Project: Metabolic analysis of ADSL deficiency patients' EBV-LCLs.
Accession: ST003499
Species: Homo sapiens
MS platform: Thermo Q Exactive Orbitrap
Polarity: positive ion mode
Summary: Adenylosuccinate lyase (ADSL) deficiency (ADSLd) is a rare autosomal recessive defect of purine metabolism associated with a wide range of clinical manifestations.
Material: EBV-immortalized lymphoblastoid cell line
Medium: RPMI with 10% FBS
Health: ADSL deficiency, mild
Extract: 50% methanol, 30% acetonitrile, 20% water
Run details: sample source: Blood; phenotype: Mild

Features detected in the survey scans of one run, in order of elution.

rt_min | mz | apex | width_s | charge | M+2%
9.39 | 198.124 | 1.9e5 | 34 | - | -
9.39 | 212.110 | 1.5e5 | 29 | - | -
9.39 | 463.979 | 1.2e5 | 9 | - | -
9.39 | 181.122 | 8.7e4 | 14 | - | -
9.41 | 193.095 | 2.4e5 | 18 | - | -
9.41 | 209.978 | 2.4e5 | 14 | - | -
9.41 | 212.009 | 1.1e5 | 20 | - | -
9.41 | 205.118 | 1.1e5 | 10 | - | -
9.41 | 171.105 | 1.1e5 | 5 | - | -
9.41 | 328.160 | 1.0e5 | 43 | - | -
9.41 | 200.201 | 9.2e4 | 9 | - | -
9.43 | 176.092 | 4.0e5 | 28 | - | -
9.43 | 381.074 | 3.2e5 | 11 | - | -
9.43 | 103.955 | 2.0e5 | 122 | - | -
9.43 | 191.103 | 1.9e5 | 13 | - | -
9.43 | 212.065 | 1.9e5 | 10 | - | -
9.43 | 190.127 | 1.8e5 | 23 | - | -
9.43 | 111.044 | 1.3e5 | 53 | - | -
9.43 | 112.076 | 1.2e5 | 9 | - | -
9.43 | 191.093 | 1.1e5 | 25 | - | -
9.43 | 212.178 | 1.1e5 | 36 | - | -
9.43 | 105.954 | 1.1e5 | 26 | - | -
9.43 | 200.128 | 1.1e5 | 13 | - | -
9.46 | 173.092 | 4.8e5 | 15 | - | -
9.46 | 212.128 | 2.9e5 | 9 | - | -
9.46 | 325.143 | 2.6e5 | 10 | - | -
9.46 | 188.092 | 2.4e5 | 110 | - | -
9.46 | 146.081 | 2.4e5 | 106 | - | -
9.46 | 164.067 | 1.8e5 | 60 | - | -
9.46 | 185.092 | 1.4e5 | 31 | - | -
9.46 | 89.071 | 1.3e5 | 100 | - | -
9.46 | 168.123 | 1.3e5 | 19 | - | -
9.46 | 89.060 | 9.9e4 | 13 | - | -
9.46 | 269.111 | 9.8e4 | 8 | - | -
9.46 | 168.069 | 9.6e4 | 62 | - | -
9.46 | 173.081 | 7.9e4 | 11 | - | -
9.48 | 126.055 | 4.0e5 | 21 | - | -
9.48 | 213.123 | 1.4e5 | 111 | - | -
9.50 | 275.104 | 5.2e5 | 48 | - | -
9.50 | 427.154 | 2.2e5 | 10 | - | -
9.50 | 323.026 | 1.7e5 | 9 | - | -
9.50 | 332.075 | 1.6e5 | 5 | - | -
9.50 | 196.073 | 1.5e5 | 16 | - | -
9.50 | 222.170 | 1.3e5 | 49 | - | -
9.50 | 212.082 | 1.2e5 | 8 | - | -
9.50 | 146.092 | 1.1e5 | 29 | - | -
9.50 | 183.102 | 1.0e5 | 20 | - | -
9.52 | 194.102 | 6.1e5 | 31 | - | -
9.52 | 216.022 | 3.9e5 | 11 | - | -
9.52 | 339.621 | 2.5e5 | 14 | - | -
9.52 | 122.096 | 2.4e5 | 116 | - | -
9.52 | 387.117 | 1.7e5 | 9 | - | -
9.52 | 170.118 | 1.4e5 | 28 | - | -
9.52 | 110.060 | 1.2e5 | 19 | - | -
9.52 | 154.047 | 1.1e5 | 6 | - | -
9.54 | 176.029 | 4.3e5 | 11 | - | -
9.54 | 465.208 | 1.8e5 | 9 | - | -
9.54 | 231.098 | 1.2e5 | 10 | - | -
9.54 | 416.055 | 1.2e5 | 6 | - | -
9.54 | 252.048 | 1.2e5 | 10 | - | -
9.54 | 244.079 | 1.1e5 | 13 | - | -
9.56 | 281.994 | 1.8e5 | 6 | - | -
9.58 | 236.150 | 3.6e5 | 14 | - | -
9.58 | 98.984 | 3.0e5 | 8 | - | -
9.58 | 138.055 | 2.3e5 | 37 | - | -
9.60 | 230.096 | 3.9e5 | 14 | - | -
9.60 | 365.146 | 3.8e5 | 7 | - | -
9.60 | 87.079 | 2.7e5 | 5 | - | -
9.60 | 391.284 | 2.1e5 | 16 | - | -
9.60 | 234.918 | 8.6e4 | 15 | - | -
9.62 | 131.082 | 4.9e5 | 16 | - | -
9.64 | 496.216 | 3.6e5 | 7 | - | -
9.64 | 115.050 | 2.0e5 | 15 | - | -
9.64 | 290.134 | 1.6e5 | 10 | - | -
9.66 | 131.709 | 3.2e5 | 14 | - | -
9.66 | 249.156 | 2.6e5 | 14 | - | -
9.66 | 285.128 | 1.4e5 | 9 | - | -
9.69 | 139.018 | 8.4e5 | 84 | - | -
9.69 | 325.154 | 4.3e5 | 13 | - | -
9.69 | 135.101 | 2.9e5 | 19 | - | -
9.71 | 72.055 | 3.4e5 | 9 | - | -
9.71 | 432.280 | 2.7e5 | 29 | - | -
9.73 | 87.079 | 5.0e5 | 8 | - | -
9.73 | 300.201 | 2.8e5 | 8 | - | -
9.73 | 91.980 | 1.4e5 | 18 | - | -
9.77 | 104.107 | 6.7e5 | 32 | - | -
9.77 | 132.053 | 4.6e5 | 16 | - | -
9.77 | 98.984 | 3.7e5 | 5 | - | -
9.77 | 346.032 | 2.3e5 | 29 | - | -
9.79 | 132.121 | 5.2e5 | 9 | - | -
9.79 | 130.159 | 2.0e5 | 18 | - | -
9.79 | 88.112 | 1.9e5 | 25 | - | -
9.81 | 84.064 | 3.9e5 | 18 | - | -
9.81 | 108.056 | 3.5e5 | 18 | - | -
9.81 | 168.946 | 2.5e5 | 10 | - | -
9.83 | 108.081 | 2.5e5 | 15 | - | -
9.83 | 234.918 | 2.0e5 | 19 | - | -
9.85 | 159.077 | 3.9e5 | 11 | - | -
9.85 | 158.081 | 2.8e5 | 18 | - | -
9.85 | 596.076 | 2.4e5 | 10 | - | -
9.85 | 251.175 | 7.8e4 | 15 | - | -
9.87 | 176.092 | 2.5e5 | 19 | - | -
9.87 | 170.081 | 1.6e5 | 14 | - | -
9.87 | 271.166 | 1.3e5 | 27 | - | -
9.87 | 290.161 | 1.2e5 | 9 | - | -
9.87 | 112.051 | 1.2e5 | 14 | - | -
9.90 | 112.087 | 4.0e5 | 27 | - | -
9.90 | 126.055 | 4.0e5 | 23 | - | -
9.90 | 180.044 | 3.1e5 | 25 | - | -
9.90 | 145.097 | 2.7e5 | 16 | - | -
9.90 | 111.067 | 2.6e5 | 19 | - | -
9.90 | 92.016 | 2.3e5 | 9 | - | -
9.90 | 157.074 | 2.3e5 | 19 | - | -
9.90 | 140.011 | 2.1e5 | 16 | - | -
9.90 | 186.124 | 1.9e5 | 13 | - | -
9.90 | 259.955 | 1.4e5 | 11 | - | -
9.90 | 151.033 | 1.3e5 | 14 | - | -
9.90 | 168.123 | 1.3e5 | 8 | - | -
9.90 | 184.073 | 1.2e5 | 18 | - | -
9.90 | 74.060 | 1.2e5 | 18 | - | -
9.90 | 432.068 | 1.2e5 | 13 | - | -
9.90 | 198.185 | 1.1e5 | 13 | - | -
9.90 | 231.098 | 1.1e5 | 10 | - | -
9.90 | 86.096 | 1.0e5 | 14 | - | -
9.90 | 115.095 | 9.5e4 | 15 | - | -
9.90 | 321.115 | 9.2e4 | 8 | - | -
9.92 | 178.059 | 5.9e5 | 23 | - | -
9.92 | 153.991 | 4.5e5 | 11 | - | -
9.92 | 130.086 | 2.6e5 | 25 | - | -
9.92 | 152.047 | 2.6e5 | 17 | - | -
9.92 | 332.186 | 2.5e5 | 21 | - | -
9.92 | 198.113 | 2.3e5 | 14 | - | -
9.92 | 172.097 | 2.1e5 | 23 | - | -
9.92 | 215.094 | 2.0e5 | 21 | - | -
9.92 | 213.123 | 1.6e5 | 13 | - | -
9.92 | 452.395 | 1.5e5 | 8 | - | -
9.92 | 145.134 | 1.5e5 | 13 | - | -
9.92 | 230.186 | 1.4e5 | 9 | - | -
9.92 | 332.006 | 1.4e5 | 9 | - | -
9.92 | 89.071 | 1.3e5 | 13 | - | -
9.92 | 183.102 | 1.2e5 | 11 | - | -
9.92 | 216.123 | 1.1e5 | 19 | - | -
9.92 | 163.054 | 1.0e5 | 16 | - | -
9.92 | 158.096 | 1.0e5 | 16 | - | -
9.92 | 190.050 | 9.9e4 | 13 | - | -
9.92 | 364.342 | 9.5e4 | 14 | - | -
9.92 | 168.069 | 9.5e4 | 11 | - | -
9.92 | 191.093 | 9.5e4 | 11 | - | -
9.92 | 199.108 | 9.4e4 | 15 | - | -
9.92 | 200.201 | 9.3e4 | 10 | - | -
9.92 | 203.103 | 9.3e4 | 11 | - | -
9.92 | 153.066 | 9.1e4 | 11 | - | -
9.92 | 280.165 | 9.0e4 | 14 | - | -
9.92 | 488.235 | 8.7e4 | 10 | - | -
9.92 | 246.133 | 8.3e4 | 8 | - | -
9.94 | 251.124 | 8.5e5 | 11 | - | -
9.94 | 349.118 | 7.5e5 | 21 | - | -
9.94 | 193.984 | 2.8e5 | 15 | - | -
9.94 | 127.050 | 2.6e5 | 20 | - | -
9.94 | 365.079 | 2.2e5 | 11 | - | -
9.94 | 186.076 | 2.0e5 | 18 | - | -
9.94 | 284.993 | 2.0e5 | 8 | - | -
9.94 | 142.086 | 1.6e5 | 14 | - | -
9.94 | 350.326 | 1.5e5 | 19 | - | -
9.94 | 193.134 | 1.3e5 | 19 | - | -
9.94 | 141.066 | 1.3e5 | 11 | - | -
9.94 | 239.089 | 1.2e5 | 6 | - | -
9.94 | 212.079 | 1.2e5 | 6 | - | -
9.94 | 154.086 | 1.2e5 | 11 | - | -
9.94 | 87.092 | 1.1e5 | 13 | - | -
9.94 | 185.092 | 1.1e5 | 9 | - | -
9.94 | 205.108 | 9.9e4 | 24 | - | -
9.94 | 161.092 | 9.8e4 | 13 | - | -
9.94 | 107.070 | 8.9e4 | 16 | - | -
9.94 | 298.097 | 8.8e4 | 11 | - | -
9.94 | 537.165 | 8.8e4 | 9 | - | -
9.94 | 309.204 | 8.7e4 | 8 | - | -
9.94 | 214.144 | 8.0e4 | 8 | - | -
9.94 | 299.947 | 7.9e4 | 9 | - | -
9.96 | 111.055 | 5.4e5 | 18 | - | -
9.96 | 212.084 | 3.5e5 | 15 | - | -
9.96 | 212.106 | 3.5e5 | 16 | - | -
9.96 | 276.196 | 1.8e5 | 16 | - | -
9.96 | 198.124 | 1.7e5 | 19 | - | -
9.96 | 193.095 | 1.6e5 | 11 | - | -
9.96 | 202.107 | 1.4e5 | 15 | - | -
9.96 | 152.071 | 1.4e5 | 13 | - | -
9.96 | 244.118 | 1.2e5 | 10 | - | -
9.96 | 174.112 | 1.2e5 | 10 | - | -
9.96 | 175.108 | 1.1e5 | 18 | - | -
9.96 | 205.118 | 1.1e5 | 15 | - | -
9.96 | 231.133 | 1.0e5 | 8 | - | -
9.96 | 158.173 | 1.0e5 | 8 | - | -
9.96 | 295.166 | 1.0e5 | 20 | - | -
9.96 | 111.044 | 1.0e5 | 11 | - | -
9.96 | 372.186 | 1.0e5 | 13 | - | -
9.96 | 320.243 | 1.0e5 | 11 | - | -
9.98 | 240.142 | 3.0e5 | 19 | - | -
9.98 | 261.121 | 2.8e5 | 15 | - | -
9.98 | 157.097 | 2.8e5 | 24 | - | -
9.98 | 98.984 | 2.7e5 | 13 | - | -
9.98 | 127.087 | 2.1e5 | 21 | - | -
9.98 | 204.087 | 1.8e5 | 19 | - | -
9.98 | 117.066 | 1.4e5 | 16 | - | -
9.98 | 304.300 | 1.2e5 | 13 | - | -
9.98 | 229.118 | 1.2e5 | 9 | - | -
9.98 | 222.170 | 1.2e5 | 15 | - | -
9.98 | 335.158 | 1.1e5 | 10 | - | -
9.98 | 156.102 | 1.1e5 | 8 | - | -
9.98 | 180.102 | 1.1e5 | 13 | - | -
9.98 | 197.117 | 1.0e5 | 11 | - | -
9.98 | 126.091 | 9.7e4 | 9 | - | -
9.98 | 182.081 | 9.6e4 | 9 | - | -
9.98 | 212.011 | 9.4e4 | 19 | - | -
9.98 | 120.102 | 9.2e4 | 18 | - | -
9.98 | 406.203 | 9.1e4 | 6 | - | -
9.98 | 240.170 | 8.8e4 | 13 | - | -
9.98 | 154.044 | 8.8e4 | 4 | - | -
9.98 | 187.999 | 8.7e4 | 11 | - | -
9.98 | 127.098 | 8.6e4 | 6 | - | -
9.98 | 256.175 | 8.4e4 | 20 | - | -
9.98 | 137.984 | 8.3e4 | 8 | - | -
9.98 | 95.024 | 8.0e4 | 16 | - | -
9.98 | 168.077 | 7.9e4 | 8 | - | -
10.00 | 187.108 | 2.0e5 | 13 | - | -
10.00 | 188.092 | 1.9e5 | 24 | - | -
10.00 | 408.368 | 1.5e5 | 29 | - | -
10.00 | 375.198 | 1.3e5 | 15 | - | -
10.00 | 204.123 | 1.2e5 | 9 | - | -
10.00 | 144.066 | 1.2e5 | 19 | - | -
10.00 | 226.069 | 1.2e5 | 10 | - | -
10.00 | 383.217 | 1.1e5 | 21 | - | -
10.00 | 206.140 | 1.1e5 | 14 | - | -
10.00 | 242.158 | 9.7e4 | 13 | - | -
10.00 | 306.181 | 9.5e4 | 8 | - | -
10.00 | 247.129 | 9.4e4 | 14 | - | -
10.00 | 210.170 | 9.2e4 | 19 | - | -
10.00 | 162.985 | 8.8e4 | 10 | - | -
10.00 | 237.911 | 8.6e4 | 14 | - | -
10.00 | 100.039 | 7.9e4 | 8 | - | -
10.00 | 250.988 | 7.9e4 | 8 | - | -
10.00 | 439.382 | 7.9e4 | 11 | - | -
10.02 | 212.103 | 3.1e5 | 15 | - | -
10.02 | 257.149 | 2.3e5 | 23 | - | -
10.02 | 344.034 | 2.2e5 | 18 | - | -
10.02 | 245.150 | 1.8e5 | 13 | - | -
10.02 | 94.065 | 1.6e5 | 14 | - | -
10.02 | 272.150 | 1.5e5 | 23 | - | -
10.02 | 382.200 | 1.1e5 | 10 | - | -
10.02 | 780.633 | 9.7e4 | 10 | - | -
10.02 | 237.170 | 8.6e4 | 13 | - | -
10.02 | 128.107 | 7.8e4 | 13 | - | -
10.04 | 164.067 | 2.4e5 | 20 | - | -
10.04 | 391.284 | 1.5e5 | 16 | - | -
10.04 | 170.118 | 1.2e5 | 15 | - | -
10.04 | 526.431 | 1.2e5 | 19 | - | -
10.04 | 208.127 | 1.2e5 | 20 | - | -
10.04 | 140.071 | 1.1e5 | 11 | - | -
10.04 | 350.121 | 9.5e4 | 16 | - | -
10.04 | 354.285 | 9.4e4 | 13 | - | -
10.04 | 212.178 | 8.9e4 | 14 | - | -
10.06 | 213.022 | 2.5e5 | 8 | - | -
10.06 | 231.033 | 1.9e5 | 6 | - | -
10.06 | 212.109 | 1.8e5 | 19 | - | -
10.06 | 367.164 | 1.7e5 | 18 | - | -
10.06 | 200.128 | 1.4e5 | 20 | - | -
10.06 | 333.169 | 1.4e5 | 13 | - | -
10.06 | 212.066 | 1.4e5 | 5 | - | -
10.06 | 228.123 | 1.3e5 | 14 | - | -
10.06 | 123.092 | 1.2e5 | 18 | - | -
10.06 | 253.015 | 1.1e5 | 5 | - | -
10.08 | 275.104 | 4.5e5 | 24 | - | -
10.08 | 381.146 | 3.0e5 | 6 | - | -
10.08 | 149.023 | 2.5e5 | 21 | - | -
10.08 | 656.252 | 2.3e5 | 8 | - | -
10.08 | 100.112 | 2.2e5 | 18 | - | -
10.08 | 200.173 | 2.2e5 | 19 | - | -
10.08 | 217.129 | 2.1e5 | 13 | - | -
10.08 | 427.154 | 1.9e5 | 8 | - | -
10.08 | 256.165 | 1.9e5 | 20 | - | -
10.08 | 186.113 | 1.3e5 | 20 | - | -
10.11 | 339.621 | 3.6e5 | 10 | 2 | -
10.11 | 180.159 | 2.3e5 | 6 | - | -
10.11 | 215.125 | 1.7e5 | 10 | - | -
10.13 | 192.040 | 3.1e5 | 11 | - | -
10.13 | 695.192 | 3.0e5 | 10 | - | -
10.13 | 263.074 | 2.8e5 | 11 | - | -
10.13 | 252.048 | 2.4e5 | 6 | - | -
10.13 | 72.081 | 2.3e5 | 8 | - | -
10.13 | 125.107 | 2.2e5 | 21 | - | -
10.13 | 536.165 | 2.1e5 | 50 | - | -
10.13 | 236.081 | 2.0e5 | 4 | - | -
10.13 | 101.060 | 1.4e5 | 16 | - | -
10.15 | 527.143 | 7.8e5 | 13 | - | -
10.15 | 248.035 | 4.2e5 | 16 | - | -
10.15 | 212.063 | 2.8e5 | 14 | - | -
10.15 | 112.039 | 2.7e5 | 15 | - | -
10.15 | 516.149 | 1.2e5 | 13 | - | -
10.17 | 130.089 | 4.4e5 | 10 | - | -
10.17 | 148.086 | 2.3e5 | 8 | - | -
10.17 | 810.131 | 1.6e5 | 14 | - | -
10.17 | 91.979 | 1.1e5 | 18 | - | -
10.19 | 130.010 | 7.6e5 | 15 | - | -
10.19 | 130.041 | 5.7e5 | 11 | - | -
10.19 | 505.159 | 3.4e5 | 8 | - | -
10.19 | 344.228 | 3.3e5 | 32 | - | -
10.19 | 130.030 | 3.2e5 | 6 | - | -
10.19 | 85.052 | 1.3e5 | 11 | - | -
10.21 | 139.018 | 9.1e5 | 29 | - | -
10.21 | 380.146 | 8.4e5 | 19 | - | -
10.21 | 293.145 | 7.0e5 | 11 | - | -
10.21 | 521.125 | 1.3e5 | 16 | - | -
10.21 | 499.144 | 1.0e5 | 7 | - | -
10.23 | 359.091 | 7.5e5 | 19 | - | -
10.23 | 98.984 | 4.2e5 | 5 | - | -
10.23 | 166.117 | 3.7e5 | 23 | - | -
10.23 | 357.180 | 1.4e5 | 8 | - | -
10.23 | 443.117 | 1.3e5 | 15 | - | -
10.23 | 226.050 | 1.3e5 | 15 | - | -
10.23 | 267.076 | 1.3e5 | 11 | - | -
10.23 | 236.149 | 1.2e5 | 34 | - | -
10.23 | 91.980 | 8.6e4 | 6 | - | -
10.25 | 102.074 | 8.2e5 | 28 | - | -
10.25 | 250.025 | 1.5e5 | 15 | - | -
10.25 | 74.024 | 1.3e5 | 9 | - | -
10.27 | 423.183 | 5.7e5 | 18 | - | -
10.27 | 130.060 | 5.2e5 | 10 | - | -
10.27 | 130.039 | 5.1e5 | 13 | - | -
10.27 | 172.074 | 3.1e5 | 8 | - | -
10.27 | 316.131 | 2.6e5 | 10 | - | -
10.27 | 210.085 | 2.4e5 | 14 | - | -
10.29 | 87.055 | 8.3e5 | 11 | - | -
10.29 | 116.034 | 7.2e5 | 11 | - | -
10.29 | 130.008 | 5.6e5 | 10 | - | -
10.29 | 340.153 | 4.4e5 | 11 | - | -
10.29 | 107.060 | 2.1e5 | 9 | - | -
10.32 | 95.060 | 5.7e5 | 31 | - | -
10.32 | 193.058 | 3.1e5 | 14 | - | -
10.32 | 301.112 | 2.5e5 | 9 | - | -
10.32 | 149.077 | 2.4e5 | 13 | - | -
10.32 | 570.179 | 1.0e5 | 5 | - | -
10.34 | 236.073 | 7.4e5 | 34 | - | -
10.34 | 252.144 | 5.7e5 | 53 | - | -
10.34 | 513.126 | 4.2e5 | 6 | - | -
10.34 | 212.104 | 3.9e5 | 16 | - | -
10.34 | 146.165 | 3.5e5 | 23 | - | -
10.34 | 323.094 | 2.9e5 | 13 | - | -
10.34 | 300.202 | 2.6e5 | 19 | - | -
10.34 | 332.185 | 2.6e5 | 22 | - | -
10.34 | 213.123 | 2.2e5 | 6 | - | -
10.34 | 205.108 | 1.8e5 | 5 | - | -
10.34 | 102.068 | 1.1e5 | 9 | - | -
10.34 | 125.084 | 1.1e5 | 15 | - | -
10.34 | 134.058 | 9.3e4 | 6 | - | -
10.36 | 345.076 | 5.0e5 | 8 | - | -
10.36 | 388.112 | 3.2e5 | 6 | - | -
10.36 | 491.145 | 2.3e5 | 6 | - | -
10.36 | 212.127 | 2.0e5 | 18 | - | -
10.36 | 405.209 | 1.5e5 | 6 | - | -
10.36 | 156.138 | 1.5e5 | 15 | - | -
10.36 | 198.113 | 1.4e5 | 23 | - | -
10.36 | 427.154 | 1.3e5 | 8 | - | -
10.36 | 447.161 | 1.1e5 | 8 | - | -
10.38 | 167.101 | 4.7e5 | 19 | - | -
10.38 | 339.621 | 2.7e5 | 8 | - | -
10.38 | 133.080 | 2.5e5 | 11 | - | -
10.38 | 178.059 | 1.8e5 | 15 | - | -
10.38 | 331.060 | 1.6e5 | 6 | - | -
10.38 | 100.039 | 1.5e5 | 10 | - | -
10.38 | 109.076 | 1.3e5 | 18 | - | -
10.40 | 128.071 | 8.4e5 | 8 | - | -
10.40 | 127.087 | 3.0e5 | 19 | - | -
10.40 | 152.047 | 2.5e5 | 11 | - | -
10.40 | 80.049 | 2.3e5 | 18 | - | -
10.40 | 656.252 | 1.7e5 | 8 | - | -
10.40 | 110.060 | 1.6e5 | 31 | - | -
10.40 | 452.394 | 1.4e5 | 18 | - | -
10.40 | 163.054 | 1.4e5 | 19 | - | -
10.40 | 144.066 | 1.2e5 | 9 | - | -
10.40 | 231.033 | 1.0e5 | 8 | - | -
10.40 | 780.634 | 9.9e4 | 11 | - | -
10.42 | 98.984 | 2.9e5 | 10 | - | -
10.42 | 213.022 | 1.8e5 | 8 | - | -
10.42 | 468.389 | 1.6e5 | 9 | - | -
10.42 | 251.070 | 1.5e5 | 10 | - | -
10.42 | 89.071 | 1.5e5 | 9 | - | -
10.42 | 272.150 | 1.5e5 | 18 | - | -
10.42 | 332.999 | 1.5e5 | 16 | - | -
10.42 | 217.017 | 1.3e5 | 5 | - | -
10.42 | 228.269 | 1.2e5 | 20 | - | -
10.42 | 271.166 | 1.2e5 | 15 | - | -
10.42 | 123.092 | 1.2e5 | 16 | - | -
10.42 | 155.082 | 9.9e4 | 16 | - | -
10.42 | 210.170 | 9.4e4 | 18 | - | -
10.42 | 104.065 | 8.8e4 | 10 | - | -
10.44 | 111.067 | 2.2e5 | 24 | - | -
10.44 | 253.180 | 1.9e5 | 19 | - | -
10.44 | 131.082 | 1.5e5 | 19 | - | -
10.44 | 175.108 | 1.4e5 | 16 | - | -
10.44 | 120.102 | 1.2e5 | 23 | - | -
